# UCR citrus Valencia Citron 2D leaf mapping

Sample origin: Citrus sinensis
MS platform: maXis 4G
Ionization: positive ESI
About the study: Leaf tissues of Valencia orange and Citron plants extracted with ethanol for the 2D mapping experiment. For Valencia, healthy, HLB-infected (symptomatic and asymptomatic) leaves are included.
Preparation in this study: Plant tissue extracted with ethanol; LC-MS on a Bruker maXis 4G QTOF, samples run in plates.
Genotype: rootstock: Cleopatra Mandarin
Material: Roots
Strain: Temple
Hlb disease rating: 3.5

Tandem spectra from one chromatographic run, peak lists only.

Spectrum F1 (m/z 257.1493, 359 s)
257.150: 999
234.045: 228
253.060: 196
252.951: 101
229.049: 66
165.055: 62
241.050: 60
236.035: 59
205.020: 51
235.084: 51
205.055: 50
204.023: 47
254.042: 45
226.011: 43
228.019: 42
254.732: 42
255.061: 42
234.948: 40
216.052: 39
237.032: 39
243.061: 39
162.064: 37

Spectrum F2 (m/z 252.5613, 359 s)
226.031: 999
250.061: 922
235.034: 483
241.056: 375
212.034: 278
211.991: 226
245.047: 226
220.025: 222
243.999: 173
242.293: 161
234.047: 157
250.001: 153
170.039: 149
81.075: 145
107.063: 145
173.013: 137
241.289: 133
235.264: 129
234.999: 121
105.070: 117
151.982: 117
162.022: 117

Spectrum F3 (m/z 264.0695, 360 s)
226.032: 999
253.064: 811
264.068: 610
235.038: 591
250.054: 554
234.043: 422
262.069: 356
244.033: 300
245.051: 286
241.055: 272
188.012: 258
243.051: 225
212.030: 211
165.046: 202
162.028: 192
256.065: 164
175.031: 160
196.013: 155
236.040: 155
219.043: 150
224.016: 150
204.019: 141

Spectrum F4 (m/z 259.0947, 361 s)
259.097: 999
205.048: 180
227.064: 94
244.074: 94
189.062: 86
234.934: 83
203.032: 78
202.027: 76
229.050: 75
236.947: 75
253.940: 73
252.951: 69
215.069: 54
199.067: 53
212.921: 53
176.997: 51
187.062: 49
248.950: 49
218.934: 46
248.048: 46
235.931: 41
257.153: 41

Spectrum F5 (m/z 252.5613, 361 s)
226.030: 999
250.048: 478
234.950: 414
251.059: 364
245.054: 342
155.014: 278
194.949: 257
241.043: 235
149.089: 228
204.075: 214
245.293: 214
246.921: 207
236.046: 200
248.943: 200
85.062: 193
232.964: 193
244.030: 193
211.058: 171
235.937: 171
211.986: 164
218.931: 164
233.154: 164

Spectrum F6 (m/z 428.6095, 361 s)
417.102: 999
389.118: 393
259.097: 198
330.900: 144
336.009: 144
397.182: 144
366.854: 141
387.055: 137
372.050: 130
293.091: 126
395.071: 115
353.913: 108
277.139: 101
360.247: 101
373.094: 101
390.126: 101
393.081: 101
402.033: 101
256.881: 94
383.109: 94
179.957: 90
192.145: 90

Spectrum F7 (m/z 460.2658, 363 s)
119.083: 999
460.266: 613
415.211: 547
135.078: 495
416.210: 368
281.135: 274
120.086: 91
87.046: 87
390.842: 84
146.039: 81
282.889: 79
388.894: 72
282.137: 71
147.063: 67
295.115: 65
133.063: 64
400.959: 62
378.370: 60
427.835: 55
129.081: 54
187.855: 54
424.826: 54

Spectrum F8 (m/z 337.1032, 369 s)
337.106: 999
209.768: 125
288.886: 125
217.040: 118
335.176: 114
187.019: 94
193.059: 94
259.056: 94
292.201: 94
151.091: 86
276.912: 86
329.891: 86
311.919: 82
190.998: 78
287.060: 78
291.075: 78
302.098: 78
317.926: 78
319.291: 78
335.014: 78
233.966: 74
330.916: 74

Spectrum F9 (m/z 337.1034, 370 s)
337.106: 999
312.921: 260
276.903: 160
314.915: 140
335.006: 123
294.917: 117
195.944: 113
232.910: 107
308.905: 107
288.904: 103
216.918: 100
306.862: 97
279.161: 93
296.900: 93
198.097: 90
273.883: 90
307.940: 87
317.928: 87
280.953: 83
259.090: 80
272.887: 80
271.115: 77

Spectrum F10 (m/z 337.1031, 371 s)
337.102: 999
335.223: 220
308.908: 101
195.101: 81
259.890: 74
217.158: 72
258.907: 72
251.058: 70
306.895: 67
147.114: 63
260.907: 63
276.906: 63
98.127: 56
229.932: 56
293.098: 54
335.072: 52
303.162: 47
307.161: 45
186.878: 43
229.079: 40
293.044: 40
321.236: 40

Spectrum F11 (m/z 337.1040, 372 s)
337.102: 999
335.217: 558
330.917: 129
335.178: 120
273.888: 105
294.903: 86
308.907: 77
313.071: 62
257.077: 60
260.300: 60
313.112: 60
312.918: 58
140.959: 56
299.004: 56
315.074: 56
229.088: 54
289.910: 54
310.901: 54
315.143: 54
327.120: 51
258.893: 47
217.150: 45

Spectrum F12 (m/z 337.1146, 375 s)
337.118: 999
125.015: 281
241.078: 56
175.141: 43
322.097: 40
127.007: 39
139.028: 38
197.215: 38
217.162: 38
126.023: 36
163.034: 34
190.042: 33
330.900: 33
161.013: 32
264.903: 30
159.099: 28
189.161: 28
319.938: 28
295.089: 27
308.916: 27
194.054: 26
312.923: 26

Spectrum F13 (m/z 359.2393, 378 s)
359.240: 999
344.083: 136
353.159: 114
345.135: 102
325.019: 97
305.199: 91
337.174: 91
261.081: 88
341.247: 85
259.123: 82
338.911: 82
140.074: 79
191.020: 74
320.871: 74
325.897: 74
340.139: 74
212.915: 71
269.098: 71
301.067: 71
340.895: 68
201.960: 65
288.868: 65

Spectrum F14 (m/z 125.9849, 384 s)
84.960: 999
97.031: 123
107.084: 46

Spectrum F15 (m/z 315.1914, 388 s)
149.059: 999
299.060: 562
279.931: 546
252.913: 531
283.128: 437
284.100: 437
123.078: 421
304.372: 406
198.921: 390
291.148: 375
148.947: 359
257.081: 343
295.922: 343
225.161: 328
136.982: 312
263.090: 265
301.062: 265
151.976: 203
313.113: 187

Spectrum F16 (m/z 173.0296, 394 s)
150.013: 999
131.999: 269
130.979: 151
134.071: 126
147.046: 114
152.165: 114
170.041: 110
151.938: 106
156.091: 90
132.971: 77
143.990: 73
104.008: 65

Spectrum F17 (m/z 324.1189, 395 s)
324.124: 999
294.074: 467
295.077: 68
151.109: 60
213.051: 59
281.074: 59
300.902: 53
271.092: 43
322.132: 43
168.979: 40
291.900: 38
322.117: 38
280.096: 36
214.938: 34
297.937: 34
159.030: 32
256.056: 31
129.088: 30
186.071: 30
285.110: 30
215.133: 29
230.929: 29

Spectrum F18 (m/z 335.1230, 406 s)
335.126: 999
274.891: 205
291.903: 200
150.065: 147
333.196: 138
290.899: 133
316.904: 128
221.009: 124
265.231: 119
332.898: 119
284.936: 114
162.050: 105
163.150: 105
286.892: 105
192.995: 100
253.032: 100
257.956: 100
293.017: 100
294.918: 100
308.949: 100
249.075: 95
276.900: 95

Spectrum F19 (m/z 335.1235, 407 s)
335.127: 999
333.173: 490
239.105: 212
203.027: 187
308.890: 172
273.902: 146
292.902: 141
313.050: 141
314.367: 141
269.908: 136
245.109: 116
199.007: 111
315.385: 106
266.047: 91
285.330: 86
331.837: 86
217.050: 81
286.116: 81
289.107: 61

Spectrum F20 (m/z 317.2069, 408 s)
317.207: 999
149.055: 133
315.204: 101
266.949: 88
285.032: 74
315.161: 74
124.048: 72
299.191: 72
278.219: 66
303.667: 64
273.874: 62
277.236: 62
185.049: 60
251.923: 55
259.163: 55
84.960: 49
187.110: 47
214.135: 47
159.105: 45
241.119: 45
245.222: 45
272.212: 45

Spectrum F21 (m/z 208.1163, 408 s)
185.100: 999
143.995: 349
176.102: 296
184.968: 242
167.045: 223
125.987: 213
164.082: 199
84.958: 189
197.115: 179
174.973: 160
185.216: 160
128.036: 155
172.038: 155
107.083: 150
165.057: 121
199.008: 121
206.067: 112
93.058: 107
162.005: 107
199.049: 107
168.977: 97
176.975: 97

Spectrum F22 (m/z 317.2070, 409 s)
317.204: 999
149.058: 281
308.092: 136
288.092: 100
167.036: 88
273.086: 85
187.105: 82
121.099: 70
105.032: 67
241.926: 64
303.935: 64
304.128: 64
237.164: 57
242.913: 57
294.004: 57
223.058: 51
248.986: 49
161.031: 46
239.099: 46
288.971: 44
315.350: 44
238.913: 41

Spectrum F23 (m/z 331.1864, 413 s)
331.186: 999
245.085: 177
291.891: 173
239.936: 147
308.779: 143
308.905: 143
127.075: 138
230.911: 134
130.003: 125
245.060: 125
267.204: 125
268.068: 125
169.012: 121
241.939: 121
272.895: 117
208.911: 112
233.112: 112
307.116: 112
220.920: 108
329.136: 104
313.142: 95
263.002: 91

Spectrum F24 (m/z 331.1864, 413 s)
331.185: 999
296.907: 165
211.834: 156
313.169: 152
272.882: 139
148.954: 135
260.889: 113
291.100: 113
310.888: 113
201.058: 109
281.899: 109
329.241: 104
286.826: 100
89.060: 96
102.074: 87
142.085: 87
159.098: 74
149.056: 70
265.095: 70
220.961: 65
255.113: 65
271.869: 65

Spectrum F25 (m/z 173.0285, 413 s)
150.013: 999
104.007: 173
122.019: 169
160.019: 137
126.997: 117
125.982: 89
149.942: 89
84.960: 85
143.136: 85
113.035: 81
132.002: 81
88.012: 68
134.939: 48

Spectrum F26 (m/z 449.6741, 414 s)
449.674: 999
130.048: 360
388.892: 266
441.159: 258
177.039: 231
395.074: 209
412.155: 200
251.110: 191
84.042: 173
334.874: 169
133.071: 160
407.424: 151
273.123: 142
395.970: 142
293.871: 138
385.153: 133
435.116: 133
83.085: 129
333.013: 129
337.964: 129
420.118: 129
156.079: 124

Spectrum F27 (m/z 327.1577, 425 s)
327.160: 999
285.112: 168
308.913: 164
286.049: 141
241.088: 124
267.129: 124
209.061: 110
87.107: 106
177.053: 106
273.936: 106
314.149: 106
212.068: 102
303.901: 102
309.154: 102
320.831: 102
165.069: 97
242.022: 97
271.096: 97
287.880: 93
320.942: 88
201.054: 84
211.080: 84

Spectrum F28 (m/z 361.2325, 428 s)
361.232: 999
359.217: 343
335.854: 238
299.923: 143
300.902: 119
202.969: 116
206.097: 116
293.908: 112
256.027: 109
158.951: 105
314.882: 102
281.920: 99
163.023: 95
241.175: 95
336.889: 92
318.904: 88
338.901: 88
251.908: 85
119.044: 82
261.909: 78
321.024: 78
328.267: 75

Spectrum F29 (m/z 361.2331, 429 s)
361.236: 999
359.214: 205
359.116: 128
298.076: 88
298.042: 83
263.914: 81
195.031: 77
300.902: 75
301.129: 71
330.381: 69
325.063: 67
229.068: 61
262.906: 59
263.113: 59
316.047: 59
253.215: 57
234.947: 55
298.915: 55
111.114: 53
280.919: 51
308.902: 51
331.027: 51

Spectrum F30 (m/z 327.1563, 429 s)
327.161: 999
188.046: 173
299.000: 145
255.063: 141
244.994: 133
325.253: 117
198.014: 113
254.908: 113
226.099: 101
297.101: 101
211.063: 85
240.067: 85
292.153: 85
292.883: 85
305.001: 85
324.119: 85
243.858: 81
288.924: 81
231.031: 77
280.000: 77
305.934: 77
227.013: 72

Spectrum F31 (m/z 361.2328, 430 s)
361.236: 999
359.110: 172
269.916: 145
359.216: 129
312.873: 102
258.847: 91
223.105: 86
229.081: 86
271.924: 81
339.387: 78
332.093: 75
342.391: 75
279.094: 72
326.077: 72
308.919: 70
323.877: 70
294.926: 67
304.926: 67
305.887: 67
163.073: 64
354.922: 62
328.928: 59

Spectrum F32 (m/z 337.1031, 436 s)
337.103: 999
300.887: 213
295.824: 165
215.148: 143
309.228: 139
326.192: 135
308.915: 117
268.903: 104
331.179: 104
231.104: 100
269.184: 100
335.190: 100
179.048: 96
335.127: 96
313.931: 91
318.885: 91
330.922: 91
196.079: 87
275.982: 87
125.015: 82
258.905: 82
332.990: 82

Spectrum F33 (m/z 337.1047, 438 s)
337.102: 999
320.898: 239
310.914: 222
312.922: 158
256.924: 145
299.920: 137
240.891: 124
178.039: 120
273.917: 111
335.111: 111
132.985: 107
308.896: 98
215.061: 94
259.899: 90
328.946: 85
170.953: 81
294.918: 81
313.066: 77
330.935: 77
290.900: 73
144.094: 68
289.210: 68

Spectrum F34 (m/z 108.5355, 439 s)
87.003: 999
96.006: 999
98.012: 999
90.900: 785

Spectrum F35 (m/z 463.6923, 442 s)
463.690: 999
426.176: 331
459.228: 259
455.176: 226
130.048: 196
419.839: 141
460.226: 141
360.865: 120
177.032: 118
388.890: 100
440.680: 98
440.449: 95
252.074: 93
368.887: 93
84.048: 90
297.895: 88
370.876: 88
338.885: 85
158.800: 83
301.088: 83
130.029: 80
142.027: 75

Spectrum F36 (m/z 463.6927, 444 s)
463.693: 999
130.049: 283
76.037: 94
383.158: 86
84.042: 81
455.179: 81
282.111: 80
177.027: 77
459.216: 74
448.178: 50
455.683: 50
314.857: 47
274.307: 45
397.356: 45
383.653: 44
403.194: 42
252.098: 41
291.854: 39
461.233: 38
429.462: 37
295.864: 35
372.836: 35

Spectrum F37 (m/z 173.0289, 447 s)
150.013: 999
132.004: 209
147.079: 204
122.017: 127
130.964: 127
149.934: 123
103.998: 109
148.022: 100
149.020: 95
143.985: 73
108.911: 64
133.967: 50

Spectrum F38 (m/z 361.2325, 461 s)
361.228: 999
271.924: 163
210.958: 151
359.109: 151
346.294: 131
357.991: 127
126.943: 119
262.919: 119
299.895: 119
359.235: 119
328.924: 111
285.866: 107
292.892: 107
340.369: 107
343.864: 107
355.858: 107
290.903: 103
291.990: 103
255.897: 95
215.002: 91
267.910: 91
274.892: 91

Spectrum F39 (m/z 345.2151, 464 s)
345.217: 999
233.089: 291
120.964: 209
251.097: 43
138.973: 31
312.062: 28
320.991: 25
192.887: 24
199.048: 23
267.950: 22
102.958: 20
125.052: 20
257.080: 19
259.094: 19
314.993: 19
207.012: 18
337.886: 18
234.096: 17
281.346: 17
313.076: 17
164.057: 16
312.902: 16

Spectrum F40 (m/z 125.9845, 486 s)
84.958: 999
102.967: 518
103.029: 257
115.964: 187
111.982: 129
98.960: 124
111.026: 124
116.972: 112
125.987: 104
120.952: 79
120.979: 79

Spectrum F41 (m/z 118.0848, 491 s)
118.087: 999
117.950: 214
116.966: 160
117.024: 109
117.065: 46

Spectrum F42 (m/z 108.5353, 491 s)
96.007: 999
98.013: 708
87.003: 418
87.095: 418
95.127: 418
93.046: 400
86.959: 309
87.022: 236

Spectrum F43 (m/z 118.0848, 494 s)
118.086: 999
118.120: 100
118.157: 54
118.061: 42

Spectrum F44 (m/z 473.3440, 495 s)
473.344: 999
119.091: 113
435.369: 99
339.882: 86
433.163: 81
391.818: 79
272.883: 76
371.080: 74
374.820: 72
403.701: 67
301.920: 65
382.689: 65
239.139: 62
332.839: 62
361.867: 60
117.963: 58
426.725: 58
90.063: 55
133.085: 55
332.676: 55
327.883: 53
392.825: 53

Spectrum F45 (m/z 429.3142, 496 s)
429.320: 999
349.071: 108
357.881: 98
426.036: 96
289.882: 86
317.103: 86
359.879: 86
394.031: 81
318.924: 79
247.028: 71
290.890: 71
300.166: 71
301.827: 71
366.830: 71
397.488: 69
415.363: 69
158.961: 66
270.960: 66
324.381: 66
186.920: 64
298.836: 64
380.849: 64

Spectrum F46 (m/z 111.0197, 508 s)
97.008: 999
87.005: 418
106.014: 362
96.010: 331
88.022: 212
107.001: 206
100.024: 175
100.014: 144

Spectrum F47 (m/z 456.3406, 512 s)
456.336: 999
412.272: 228
413.283: 67
379.961: 50
386.472: 47
240.933: 42
378.187: 41
395.345: 41
439.042: 41
303.347: 40
368.201: 40
429.167: 40
429.862: 40
329.883: 38
341.890: 38
384.901: 37
420.031: 37
420.813: 37
406.321: 36
434.430: 36
379.270: 34
380.837: 34

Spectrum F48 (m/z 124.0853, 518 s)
124.084: 999
84.956: 143
95.057: 59
115.961: 25

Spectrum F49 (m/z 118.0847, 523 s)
118.086: 999
76.926: 65

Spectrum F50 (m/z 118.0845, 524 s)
118.085: 999
88.022: 99

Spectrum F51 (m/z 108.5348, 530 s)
96.008: 999
106.015: 415
95.009: 389
79.034: 350
87.004: 337

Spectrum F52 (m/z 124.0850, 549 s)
124.084: 999
115.951: 82
84.958: 57
113.959: 57
97.029: 47
120.983: 47
84.046: 45
97.072: 42

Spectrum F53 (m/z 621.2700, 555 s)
621.272: 999
475.207: 127
547.235: 120
593.277: 87
519.243: 73
474.216: 64
446.216: 53
431.189: 49
448.227: 47
522.256: 46
487.216: 45
356.831: 42
594.279: 41
433.207: 39
505.184: 36
532.211: 35
476.226: 34
507.767: 32
154.815: 31
491.224: 31
517.186: 31
404.196: 30

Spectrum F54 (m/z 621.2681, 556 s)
621.272: 999
593.272: 82
547.236: 75
433.208: 71
549.256: 48
519.227: 43
420.237: 39
474.202: 39
522.256: 39
505.229: 37
449.227: 33
251.157: 32
331.952: 32
594.228: 32
536.953: 31
564.076: 31
444.256: 30
359.323: 30
544.879: 30
474.159: 29
496.851: 29
505.785: 29

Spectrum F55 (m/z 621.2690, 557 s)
621.268: 999
433.203: 91
547.232: 65
461.191: 61
519.234: 53
580.697: 52
159.101: 47
447.218: 47
455.718: 45
473.197: 44
586.342: 43
528.248: 41
593.276: 41
328.205: 40
316.941: 39
550.010: 39
548.235: 37
522.511: 36
159.026: 35
425.195: 35
477.241: 35
516.035: 35

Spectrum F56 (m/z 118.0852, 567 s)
118.084: 999
117.065: 193
117.956: 170
116.969: 148
117.980: 132

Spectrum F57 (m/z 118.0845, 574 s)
118.084: 999
104.940: 37

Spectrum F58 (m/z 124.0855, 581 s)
124.084: 999
115.963: 126
84.957: 123
88.022: 85
84.055: 73
107.062: 56

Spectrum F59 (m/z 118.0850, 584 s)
118.084: 999
92.943: 73
76.932: 52
103.940: 52

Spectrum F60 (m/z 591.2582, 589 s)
591.261: 999
487.248: 124
532.241: 59
531.248: 54
459.251: 50
474.234: 43
430.179: 42
538.281: 36
458.242: 35
463.540: 33
473.226: 33
445.233: 32
314.856: 29
228.083: 27
553.937: 27
164.909: 26
457.237: 26
334.773: 25
480.786: 25
488.242: 25
490.192: 25
442.836: 24

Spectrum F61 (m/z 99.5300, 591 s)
97.011: 999
97.025: 520
88.021: 269
98.006: 252

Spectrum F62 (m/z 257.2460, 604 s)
257.248: 999
227.067: 284
89.053: 204
233.898: 197
252.951: 170
139.114: 148
233.942: 136
175.027: 125
177.064: 125
251.952: 125
103.076: 121
205.048: 117
228.884: 117
89.042: 114
253.939: 110
129.053: 102
178.001: 98
217.011: 98
139.984: 95
235.120: 95
153.123: 91
173.022: 79

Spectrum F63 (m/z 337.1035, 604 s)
337.101: 999
331.218: 530
335.228: 521
313.203: 217
220.886: 146
273.071: 137
188.941: 124
292.833: 124
329.904: 124
331.174: 119
294.209: 115
324.268: 115
295.198: 106
330.862: 93
308.903: 88
292.798: 84
153.042: 80
291.887: 80
151.038: 71
328.874: 71
252.086: 57
269.875: 57
